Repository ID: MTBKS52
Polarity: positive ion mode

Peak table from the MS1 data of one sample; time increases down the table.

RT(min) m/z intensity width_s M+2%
16.54 338.344 4.8e1 7 -
16.54 608.617 4.4e1 5 -
16.54 657.596 3.5e1 5 -
16.54 571.477 1.6e1 5 -
16.54 518.459 1.3e1 5 -
16.54 147.940 1.2e1 4 -
16.55 540.539 3.2e1 8 -
16.55 644.614 3.0e1 7 -
16.55 136.023 1.8e1 4 -
16.55 466.421 1.4e1 4 -
16.55 740.694 1.4e1 7 -
16.55 715.220 1.2e1 6 -
16.55 282.222 9.1e0 6 -
16.56 630.586 4.3e1 13 -
16.56 510.501 2.8e1 5 -
16.56 565.554 2.8e1 4 -
16.56 413.265 2.5e1 5 -
16.56 523.511 1.9e1 6 -
16.56 631.572 1.9e1 5 -
16.56 598.633 1.4e1 6 -
16.56 543.450 8.5e0 3 -
16.56 927.244 7.1e0 3 -
16.56 582.450 7.1e0 3 -
16.57 591.557 3.5e1 5 -
16.57 628.575 2.6e1 10 -
16.57 601.555 2.0e1 4 -
16.57 583.503 1.4e1 6 -
16.57 605.574 3.3e1 4 -
16.57 599.521 2.0e1 7 -
16.57 730.692 1.4e1 4 -
16.57 245.883 7.1e0 5 -
16.58 582.582 4.2e1 6 -
16.58 610.187 2.1e1 3 -
16.58 773.703 8.1e0 5 -
16.59 146.986 4.0e1 6 -
16.59 524.520 3.5e1 10 -
16.59 136.031 1.6e1 3 -
16.59 707.625 1.6e1 4 -
16.59 721.622 1.3e1 3 -
16.60 595.586 3.8e1 4 -
